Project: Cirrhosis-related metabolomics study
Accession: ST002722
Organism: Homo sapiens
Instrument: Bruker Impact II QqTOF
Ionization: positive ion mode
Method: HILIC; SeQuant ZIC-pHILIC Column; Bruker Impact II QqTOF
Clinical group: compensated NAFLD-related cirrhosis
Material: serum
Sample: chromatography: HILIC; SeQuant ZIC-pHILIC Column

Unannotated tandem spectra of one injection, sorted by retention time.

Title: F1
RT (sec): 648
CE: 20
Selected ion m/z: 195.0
Peak m/z,RA
105.0,999
73.0,520
//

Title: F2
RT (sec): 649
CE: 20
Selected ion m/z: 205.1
Peak m/z,RA
85.0,566
84.0,999
//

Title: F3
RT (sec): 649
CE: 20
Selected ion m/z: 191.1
Peak m/z,RA
74.0,999
//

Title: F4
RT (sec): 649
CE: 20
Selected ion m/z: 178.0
Peak m/z,RA
118.1,999
//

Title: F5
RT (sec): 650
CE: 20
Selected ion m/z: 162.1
Peak m/z,RA
162.1,999
//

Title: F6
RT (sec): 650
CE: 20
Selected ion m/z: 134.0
Peak m/z,RA
88.0,431
74.0,999
70.0,160
//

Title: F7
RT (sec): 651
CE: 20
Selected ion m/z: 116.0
Peak m/z,RA
70.1,999
//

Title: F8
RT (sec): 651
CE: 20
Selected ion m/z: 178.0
Peak m/z,RA
118.1,999
//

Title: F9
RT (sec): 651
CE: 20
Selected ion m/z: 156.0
Peak m/z,RA
110.1,999
//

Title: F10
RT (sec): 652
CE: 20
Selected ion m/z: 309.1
Peak m/z,RA
309.1,406
292.1,827
291.1,485
273.1,844
208.1,380
130.1,999
97.0,566
//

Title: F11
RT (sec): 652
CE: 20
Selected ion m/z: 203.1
Peak m/z,RA
85.0,999
84.0,840
//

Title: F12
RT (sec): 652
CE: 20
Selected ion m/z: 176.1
Peak m/z,RA
118.1,999
113.1,166
70.1,274
//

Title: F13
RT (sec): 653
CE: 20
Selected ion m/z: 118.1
Peak m/z,RA
118.1,999
//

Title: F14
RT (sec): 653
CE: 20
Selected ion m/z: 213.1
Peak m/z,RA
212.1,999
//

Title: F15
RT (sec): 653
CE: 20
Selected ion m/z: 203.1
Peak m/z,RA
119.0,700
84.0,999
//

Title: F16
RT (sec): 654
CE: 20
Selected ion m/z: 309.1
Peak m/z,RA
309.1,488
292.1,947
291.1,851
273.1,944
130.1,792
97.0,999
//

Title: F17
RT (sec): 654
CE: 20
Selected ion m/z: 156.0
Peak m/z,RA
110.1,999
//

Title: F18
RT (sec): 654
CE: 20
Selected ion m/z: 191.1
Peak m/z,RA
76.0,824
74.0,999
70.0,792
//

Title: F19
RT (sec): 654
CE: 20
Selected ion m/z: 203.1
Peak m/z,RA
85.0,841
84.0,999
//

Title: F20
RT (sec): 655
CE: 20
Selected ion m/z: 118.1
Peak m/z,RA
118.1,999
72.1,465
//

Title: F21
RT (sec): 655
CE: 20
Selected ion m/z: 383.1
Peak m/z,RA
204.1,61
203.1,999
//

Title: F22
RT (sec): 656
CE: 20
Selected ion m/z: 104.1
Peak m/z,RA
104.1,999
//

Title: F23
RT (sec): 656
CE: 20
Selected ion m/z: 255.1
Peak m/z,RA
84.0,999
//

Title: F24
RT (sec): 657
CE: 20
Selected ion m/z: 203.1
Peak m/z,RA
101.0,924
85.0,999
//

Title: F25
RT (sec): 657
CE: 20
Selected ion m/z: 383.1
Peak m/z,RA
204.1,61
203.1,999
//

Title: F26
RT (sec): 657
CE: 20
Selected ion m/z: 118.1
Peak m/z,RA
118.1,999
//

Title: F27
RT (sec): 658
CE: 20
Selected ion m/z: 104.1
Peak m/z,RA
104.1,999
//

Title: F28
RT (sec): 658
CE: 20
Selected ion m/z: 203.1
Peak m/z,RA
119.0,999
101.0,991
//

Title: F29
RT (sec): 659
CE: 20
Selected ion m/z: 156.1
Peak m/z,RA
110.1,999
99.0,219
83.1,285
//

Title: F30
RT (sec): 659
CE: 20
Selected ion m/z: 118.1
Peak m/z,RA
118.1,999
//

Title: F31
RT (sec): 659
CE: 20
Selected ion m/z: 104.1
Peak m/z,RA
104.1,999
//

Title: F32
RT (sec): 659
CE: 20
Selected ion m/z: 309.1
Peak m/z,RA
309.1,391
292.1,528
291.1,610
273.1,999
208.1,399
130.1,794
97.0,693
//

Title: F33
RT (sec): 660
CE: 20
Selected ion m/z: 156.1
Peak m/z,RA
110.1,999
99.0,627
83.1,370
//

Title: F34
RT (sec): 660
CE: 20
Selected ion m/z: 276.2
Peak m/z,RA
99.0,999
//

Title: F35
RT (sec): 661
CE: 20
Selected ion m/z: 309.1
Peak m/z,RA
291.1,818
273.1,999
225.1,347
130.1,786
97.0,799
//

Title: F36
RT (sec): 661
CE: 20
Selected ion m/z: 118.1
Peak m/z,RA
118.1,999
//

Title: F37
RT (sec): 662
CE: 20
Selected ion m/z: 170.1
Peak m/z,RA
170.1,161
124.1,999
109.1,155
96.1,285
83.1,247
//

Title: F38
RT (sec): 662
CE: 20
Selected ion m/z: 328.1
Peak m/z,RA
311.1,191
310.1,999
292.1,262
264.1,189
120.1,177
//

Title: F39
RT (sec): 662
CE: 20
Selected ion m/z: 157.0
Peak m/z,RA
117.0,212
110.1,999
99.0,430
83.1,306
//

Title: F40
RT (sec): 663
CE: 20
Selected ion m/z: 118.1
Peak m/z,RA
118.1,999
//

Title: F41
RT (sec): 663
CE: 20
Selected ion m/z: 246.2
Peak m/z,RA
246.2,999
//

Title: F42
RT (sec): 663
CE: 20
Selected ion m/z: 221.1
Peak m/z,RA
99.0,999
//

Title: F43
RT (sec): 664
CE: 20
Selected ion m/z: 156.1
Peak m/z,RA
117.0,127
110.1,999
99.0,443
83.1,190
//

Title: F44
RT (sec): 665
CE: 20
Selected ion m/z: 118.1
Peak m/z,RA
118.1,999
//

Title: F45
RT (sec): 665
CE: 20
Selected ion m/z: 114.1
Peak m/z,RA
70.1,999
//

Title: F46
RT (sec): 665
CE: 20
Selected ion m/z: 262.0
Peak m/z,RA
136.1,321
99.0,999
//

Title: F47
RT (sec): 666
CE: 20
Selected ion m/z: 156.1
Peak m/z,RA
156.1,143
117.0,106
110.1,999
99.0,250
93.0,139
83.1,166
//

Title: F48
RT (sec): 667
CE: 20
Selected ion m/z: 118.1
Peak m/z,RA
118.1,999
//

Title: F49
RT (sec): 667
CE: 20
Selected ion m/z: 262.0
Peak m/z,RA
216.0,361
136.1,595
119.0,343
99.0,999
//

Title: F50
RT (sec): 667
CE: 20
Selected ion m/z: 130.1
Peak m/z,RA
86.1,999
//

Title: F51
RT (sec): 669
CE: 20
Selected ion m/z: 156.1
Peak m/z,RA
110.1,999
99.0,367
93.0,157
83.1,251
82.1,95
//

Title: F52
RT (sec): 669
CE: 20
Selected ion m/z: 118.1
Peak m/z,RA
118.1,999
//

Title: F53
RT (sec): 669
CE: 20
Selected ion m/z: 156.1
Peak m/z,RA
110.1,999
99.0,335
95.1,115
93.0,189
83.1,242
//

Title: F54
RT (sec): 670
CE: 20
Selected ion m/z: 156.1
Peak m/z,RA
156.1,81
117.0,92
111.1,92
110.1,999
99.0,268
95.1,157
93.0,88
83.1,209
82.1,83
//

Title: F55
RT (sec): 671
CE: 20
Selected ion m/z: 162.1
Peak m/z,RA
162.1,999
//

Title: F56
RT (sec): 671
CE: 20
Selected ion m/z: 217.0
Peak m/z,RA
117.0,407
99.0,999
//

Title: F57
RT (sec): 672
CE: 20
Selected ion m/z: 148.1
Peak m/z,RA
130.1,108
102.1,172
84.0,999
//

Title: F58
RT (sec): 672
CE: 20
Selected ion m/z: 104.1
Peak m/z,RA
104.1,999
//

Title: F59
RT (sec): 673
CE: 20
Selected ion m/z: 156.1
Peak m/z,RA
156.1,75
117.0,89
111.1,91
110.1,999
99.0,189
95.1,103
93.0,100
83.1,242
82.1,98
//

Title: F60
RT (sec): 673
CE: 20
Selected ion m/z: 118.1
Peak m/z,RA
118.1,999
//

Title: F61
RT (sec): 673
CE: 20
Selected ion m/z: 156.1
Peak m/z,RA
156.1,124
110.1,999
99.0,176
95.1,87
93.0,148
83.1,213
82.1,71
//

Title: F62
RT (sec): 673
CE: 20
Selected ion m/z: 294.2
Peak m/z,RA
276.1,999
230.1,681
//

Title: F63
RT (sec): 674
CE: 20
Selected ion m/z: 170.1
Peak m/z,RA
170.1,225
124.1,999
109.1,189
83.1,181
//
